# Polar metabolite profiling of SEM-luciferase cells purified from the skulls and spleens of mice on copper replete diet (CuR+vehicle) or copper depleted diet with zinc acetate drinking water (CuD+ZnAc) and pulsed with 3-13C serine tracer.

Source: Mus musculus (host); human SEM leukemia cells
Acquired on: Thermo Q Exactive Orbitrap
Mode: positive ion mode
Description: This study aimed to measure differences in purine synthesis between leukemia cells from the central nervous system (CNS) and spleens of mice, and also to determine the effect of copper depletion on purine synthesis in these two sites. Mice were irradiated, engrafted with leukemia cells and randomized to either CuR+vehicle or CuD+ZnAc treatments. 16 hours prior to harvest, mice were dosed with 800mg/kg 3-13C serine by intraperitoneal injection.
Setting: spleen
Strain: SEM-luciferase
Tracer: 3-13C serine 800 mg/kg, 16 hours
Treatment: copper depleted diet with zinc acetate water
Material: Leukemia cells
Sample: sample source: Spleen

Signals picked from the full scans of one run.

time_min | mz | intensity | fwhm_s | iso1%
16.01 | 185.164 | 6.9e4 | 19 | -
16.01 | 182.117 | 6.9e4 | 107 | -
16.01 | 262.136 | 6.6e4 | 46 | -
16.03 | 621.535 | 1.1e5 | 37 | -
16.03 | 214.105 | 7.2e4 | 132 | -
16.03 | 85.076 | 6.1e4 | 24 | -
16.05 | 118.081 | 8.9e4 | 28 | -
16.05 | 356.263 | 6.7e4 | 58 | -
16.05 | 252.117 | 6.1e4 | 59 | -
16.07 | 183.137 | 8.6e4 | 64 | -
16.07 | 621.159 | 8.4e4 | 14 | -
16.07 | 126.066 | 8.3e4 | 133 | -
16.07 | 208.095 | 7.5e4 | 219 | -
16.07 | 324.276 | 7.5e4 | 110 | -
16.07 | 202.107 | 7.3e4 | 61 | -
16.07 | 277.170 | 7.1e4 | 25 | -
16.09 | 431.359 | 4.6e5 | 78 | -
16.09 | 712.042 | 1.2e5 | 20 | -
16.09 | 316.271 | 8.9e4 | 93 | -
16.09 | 366.281 | 8.8e4 | 125 | -
16.09 | 268.147 | 8.0e4 | 78 | -
16.09 | 121.039 | 7.7e4 | 188 | -
16.09 | 254.205 | 7.4e4 | 92 | -
16.09 | 216.120 | 7.3e4 | 52 | -
16.09 | 242.134 | 6.9e4 | 74 | -
16.09 | 160.133 | 6.8e4 | 11 | -
16.09 | 304.236 | 6.3e4 | 37 | -
16.11 | 236.124 | 7.2e4 | 12 | -
16.13 | 714.610 | 1.1e5 | 19 | -
16.13 | 112.095 | 6.9e4 | 19 | -
16.15 | 310.299 | 8.6e4 | 37 | -
16.15 | 227.099 | 7.3e4 | 106 | -
16.15 | 226.141 | 6.5e4 | 53 | -
16.17 | 145.985 | 7.1e4 | 137 | -
16.17 | 350.289 | 6.7e4 | 21 | -
16.19 | 432.362 | 1.3e5 | 84 | -
16.19 | 300.205 | 8.9e4 | 90 | -
16.19 | 172.115 | 8.1e4 | 127 | -
16.19 | 183.101 | 6.7e4 | 58 | -
16.20 | 283.069 | 6.8e4 | 28 | -
